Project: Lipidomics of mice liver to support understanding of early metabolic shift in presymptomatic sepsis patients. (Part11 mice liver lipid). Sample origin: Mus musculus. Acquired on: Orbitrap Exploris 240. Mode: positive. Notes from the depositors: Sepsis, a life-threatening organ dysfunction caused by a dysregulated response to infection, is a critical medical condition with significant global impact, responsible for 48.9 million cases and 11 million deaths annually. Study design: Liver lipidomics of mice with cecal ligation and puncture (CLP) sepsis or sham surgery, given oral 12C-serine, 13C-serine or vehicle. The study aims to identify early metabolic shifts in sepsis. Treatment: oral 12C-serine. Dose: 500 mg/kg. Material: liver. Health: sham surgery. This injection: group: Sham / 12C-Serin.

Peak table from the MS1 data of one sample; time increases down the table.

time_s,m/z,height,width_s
859,1010.324,5.3e5,4
859,771.607,3.3e5,3
860,774.356,3.6e5,3
860,801.580,1.9e5,5
861,1280.303,4.3e5,3
861,1397.170,3.9e5,3
861,1369.271,2.4e5,4
861,806.586,2.4e5,3
862,1318.232,2.3e6,3
862,693.688,9.2e5,5
862,772.274,8.4e5,3
862,738.596,4.7e5,4
862,870.695,4.5e5,5
862,749.748,4.3e5,3
862,735.733,3.8e5,3
862,868.554,2.0e5,3
863,706.683,4.1e5,4
863,732.580,3.5e5,4
863,692.665,2.4e5,4
863,800.570,2.3e5,3
863,892.244,1.3e6,4
863,1292.216,1.1e6,3
863,1477.242,5.2e5,25
863,1232.273,2.7e5,3
863,1476.342,1.9e5,7
864,660.569,1.2e6,5
864,692.619,7.1e5,4
864,681.688,6.0e5,4
864,697.574,5.7e5,4
864,834.680,3.9e5,4
864,812.697,3.8e5,5
864,1176.211,2.8e5,4
864,1354.255,2.6e5,15
864,1179.208,2.5e5,3
864,829.715,2.4e5,8
864,713.549,2.3e5,4
865,934.345,2.7e6,4
865,666.604,9.1e5,5
865,671.560,9.1e5,5
865,1478.242,5.7e5,23
865,687.534,4.0e5,3
865,1476.242,3.4e5,20
866,1206.293,2.2e6,5
866,906.259,1.6e6,3
866,1262.355,7.5e5,5
866,712.580,3.7e5,6
866,1355.255,3.6e5,9
866,614.484,2.9e5,49
866,1294.284,2.7e5,18
866,572.437,2.6e5,12
866,1085.306,2.5e5,4
866,584.473,2.3e5,12
866,1084.305,2.3e5,5
866,695.021,2.3e5,5
866,602.448,2.2e5,8
866,356.909,2.1e5,42
866,327.201,1.9e5,9
867,1383.290,2.0e6,16
867,1369.214,1.1e6,3
867,1409.408,1.1e6,5
867,1368.165,1.1e6,3
867,1395.398,1.1e6,3
867,1386.288,1.0e6,16
867,1372.204,8.9e5,3
867,1372.600,7.7e5,3
867,1370.100,7.0e5,3
867,359.029,4.6e5,3
867,299.062,4.5e5,4
867,304.300,4.4e5,18
867,1333.344,4.3e5,3
867,1394.399,4.1e5,3
867,1353.357,3.8e5,3
867,1100.365,3.7e5,3
867,278.893,3.5e5,32
867,468.390,3.1e5,19
867,396.332,3.1e5,5
867,1383.400,3.0e5,3
867,424.897,2.6e5,10
867,445.120,2.5e5,5
867,1470.453,2.4e5,3
867,1382.396,2.1e5,3
867,639.659,2.1e5,16
867,470.369,2.1e5,165
867,342.602,1.9e5,4
867,1382.290,1.4e6,16
867,1369.605,1.3e6,3
867,1389.309,1.2e6,4
867,1369.559,1.0e6,2
867,1334.344,8.1e5,3
867,1126.391,5.6e5,3
867,224.128,5.1e5,37
867,818.264,4.1e5,3
867,1112.342,3.9e5,3
867,355.070,3.9e5,4
867,1098.356,3.7e5,3
867,285.010,3.3e5,4
867,1439.459,3.3e5,3
867,268.979,3.0e5,3
867,1420.392,3.0e5,3
867,342.103,2.7e5,3
